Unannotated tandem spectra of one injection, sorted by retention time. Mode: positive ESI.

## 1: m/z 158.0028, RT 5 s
m/z	relative abundance
125.002	999
106.992	500
97.008	400
78.997	104
128.951	78
55.935	63
146.961	42
135.945	38

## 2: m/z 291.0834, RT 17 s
m/z	relative abundance
291.083	999
159.028	880
175.002	473
174.039	159
176.066	114
140.068	37
161.030	32
122.924	31
246.119	27
86.097	26
208.014	22
175.043	20
160.032	20
223.041	19
237.160	18
72.081	18

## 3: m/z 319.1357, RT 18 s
m/z	relative abundance
319.135	999
261.131	160
291.041	152
309.051	50
301.089	33
243.020	33
292.042	32
229.005	25
291.158	19
205.004	18
290.162	17
86.098	16
192.040	15
186.994	14
176.066	13
310.052	11
273.027	11
217.091	11

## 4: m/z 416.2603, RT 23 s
m/z	relative abundance
303.176	999
285.165	262
304.178	131
86.097	104
172.082	65
257.171	48
275.181	36
321.187	33
267.155	29
132.102	26
190.092	23
286.168	22

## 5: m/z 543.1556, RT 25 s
m/z	relative abundance
159.028	999
174.039	600
290.086	245
275.075	165
291.068	92
175.043	48
175.002	45
152.057	32
137.046	32
160.032	28

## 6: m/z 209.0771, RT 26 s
m/z	relative abundance
186.061	999
176.077	276
204.072	273
158.066	226
187.062	77
103.039	47
87.044	44
139.050	44
168.050	43
121.065	31
205.073	22

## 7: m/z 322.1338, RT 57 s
m/z	relative abundance
303.141	999
304.144	254
277.095	208
322.134	206
189.069	179
233.070	99
207.054	93
163.028	65
251.080	56
107.049	44
189.044	34
120.081	34
159.027	32
86.097	27
56.965	26
70.066	23
84.081	23
263.136	22

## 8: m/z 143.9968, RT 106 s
m/z	relative abundance
84.960	999
102.970	222
99.044	103
120.981	91
56.965	44
98.096	37
122.019	31
71.049	28
127.039	22

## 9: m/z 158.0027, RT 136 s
m/z	relative abundance
125.002	999
106.992	442
97.008	431
78.997	78
128.951	22

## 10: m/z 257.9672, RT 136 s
m/z	relative abundance
234.952	999
257.967	116
252.962	54
235.951	54

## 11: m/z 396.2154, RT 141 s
m/z	relative abundance
396.218	999
193.065	643
149.039	147
123.023	137
219.081	123
121.008	86
147.023	85
263.107	78
194.068	76
307.132	61
137.039	57
187.144	40
205.091	39
131.028	35
220.084	25
167.049	19

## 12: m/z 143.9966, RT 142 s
m/z	relative abundance
84.960	999
102.970	219
120.024	151
99.044	95
120.981	88
56.965	62
122.019	48
98.096	42
97.008	41
107.025	32
98.020	31
71.049	26
121.022	24
86.096	22
79.018	21

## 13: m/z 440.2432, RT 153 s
m/z	relative abundance
440.244	999
193.065	464
149.039	113
263.107	112
123.023	111
194.068	61
147.023	60
121.008	59
137.039	49
219.081	47
227.104	42
307.132	42
131.028	25
293.072	23
264.110	23

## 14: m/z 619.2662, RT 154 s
m/z	relative abundance
453.200	999
233.070	287
277.095	195
251.080	152
207.054	149
454.204	101
409.174	83
163.028	79
189.043	76
321.122	62
303.111	51
365.150	48
89.060	30
259.085	30

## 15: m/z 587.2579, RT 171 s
m/z	relative abundance
541.253	999
233.069	598
277.095	496
207.054	329
251.080	256
163.028	189
189.043	180
321.122	156
542.255	113
303.110	85
347.137	77
497.227	77
365.148	67
259.085	56
145.017	52
453.200	41
409.173	32
391.164	29

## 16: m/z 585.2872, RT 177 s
m/z	relative abundance
585.289	999
233.070	35
526.289	27
277.095	26
293.142	20
163.028	18
207.056	17
251.080	14
193.065	14
485.304	13
321.120	10
89.060	9
259.085	5

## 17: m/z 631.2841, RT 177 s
m/z	relative abundance
585.280	999
233.070	840
277.095	627
207.054	535
251.080	387
163.028	310
189.043	275
321.122	225
586.283	136
365.148	122
303.111	102
347.138	101
259.085	95
541.254	92
391.164	74
145.017	70
119.002	57
409.174	45

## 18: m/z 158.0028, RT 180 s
m/z	relative abundance
125.002	999
106.992	437
97.008	417
78.997	80

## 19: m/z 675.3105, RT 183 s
m/z	relative abundance
629.305	999
233.069	879
207.054	612
277.095	611
251.080	456
163.028	337
189.043	255
321.121	217
630.307	126
365.149	123
303.111	100
259.085	97
409.174	92
391.163	72
347.138	69
181.038	61
585.281	59
145.017	58

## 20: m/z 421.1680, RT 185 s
m/z	relative abundance
305.156	999
421.166	506
349.147	300
347.168	98
72.082	88
89.061	78
306.160	62
86.097	55
70.066	47
166.087	46
227.200	43
279.133	39
261.123	31
133.085	31
112.112	27
296.135	27
87.045	24
129.103	21

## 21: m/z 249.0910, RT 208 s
m/z	relative abundance
203.059	999
221.070	488
226.075	146
185.048	91
244.085	41
204.062	29
184.969	28
121.028	27
95.085	26
56.965	23

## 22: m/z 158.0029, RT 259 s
m/z	relative abundance
125.003	999
97.008	423
106.992	420
69.070	104
78.997	83
112.112	43
111.117	28
112.076	22
86.096	21

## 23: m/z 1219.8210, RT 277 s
m/z	relative abundance
353.248	999
389.269	571
371.258	430
335.237	410
271.169	238
354.251	145
317.226	128
253.159	114
245.153	110
407.280	96
390.272	82
235.148	77
372.262	61
336.240	50
227.143	50
297.184	44
243.138	41
307.242	38

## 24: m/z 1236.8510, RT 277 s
m/z	relative abundance
353.248	999
389.269	680
407.279	454
424.305	408
371.258	381
335.237	289
271.169	167
354.251	133
427.246	106
317.226	101
390.272	85
245.154	82
253.158	75
243.137	61
408.283	61
424.239	56
369.242	50
425.308	47

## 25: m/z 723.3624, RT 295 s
m/z	relative abundance
303.111	999
285.100	960
495.226	443
241.111	375
267.090	349
223.100	192
477.216	141
259.121	100
321.122	70
304.114	48
496.229	45
286.104	45
56.965	43
257.106	37
239.095	37
249.079	29

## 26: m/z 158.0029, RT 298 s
m/z	relative abundance
125.002	999
106.992	434
97.008	429
78.997	79
112.112	26
148.018	20

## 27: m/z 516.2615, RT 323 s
m/z	relative abundance
447.242	999
465.252	865
171.138	297
429.231	284
85.030	167
89.061	147
448.246	124
466.256	111
133.086	73
405.162	64
493.249	60
172.141	52
95.087	46
81.071	46
411.219	46
87.045	45
126.057	38
103.040	38

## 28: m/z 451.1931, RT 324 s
m/z	relative abundance
405.162	999
387.151	276
428.179	144
423.173	122
406.165	88
446.190	48
351.128	45
410.167	43
369.140	37
177.091	30
388.154	27
95.085	24
109.101	22
81.070	21

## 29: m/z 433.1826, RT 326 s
m/z	relative abundance
405.162	999
387.151	625
387.653	126
406.165	114
423.172	108
378.146	75
351.128	70
388.153	63
369.140	51
396.156	40
428.177	40
119.084	30
398.658	28

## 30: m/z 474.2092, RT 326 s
m/z	relative abundance
405.162	999
387.151	275
428.177	149
423.172	92
406.165	82
410.167	53
351.127	43
369.139	32
388.154	22

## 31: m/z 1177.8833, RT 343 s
m/z	relative abundance
357.279	999
358.282	255
339.268	145
413.267	72
375.289	55
215.180	47
321.257	38
195.138	34
221.154	33
135.117	32
243.211	32
161.133	31
175.148	30
247.168	30
359.285	29
81.070	29
414.269	29
189.164	28

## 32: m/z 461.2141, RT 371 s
m/z	relative abundance
415.183	999
433.193	460
397.172	217
406.178	108
379.160	94
416.186	94
406.680	47
397.674	47
434.197	47
451.204	38
398.175	23
81.070	22
95.086	22
438.198	22
415.684	21
165.091	20

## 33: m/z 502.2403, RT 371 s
m/z	relative abundance
415.183	999
433.193	546
397.172	145
416.186	81
379.159	73
434.197	44
451.204	41
438.198	41
120.966	40
456.209	35
164.008	34
339.290	26
89.060	22

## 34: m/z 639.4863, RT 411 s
m/z	relative abundance
339.221	999
357.231	569
321.210	454
340.224	77
639.494	73
579.314	50
95.087	49
257.226	49
459.271	49
93.071	47
358.235	46
81.071	46
119.087	44
105.071	42
133.101	41
375.242	41
322.213	41
519.292	41

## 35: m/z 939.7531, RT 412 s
m/z	relative abundance
339.221	999
357.232	737
321.210	348
639.487	285
340.224	67
375.242	65
358.235	54
640.489	44
89.060	28
322.213	25
87.044	21

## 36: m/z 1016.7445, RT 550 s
m/z	relative abundance
227.201	999
199.169	226
255.232	209
228.204	45
89.060	33
59.050	28
57.070	25
95.085	25

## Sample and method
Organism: Homo sapiens
Instrument: Q Exactive
Study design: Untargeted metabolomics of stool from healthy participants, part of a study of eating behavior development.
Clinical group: healthy
Extract: ethanol-water (9:1)
Method: C18 RP-UHPLC, Q Exactive, positive mode
Material: stool
Study: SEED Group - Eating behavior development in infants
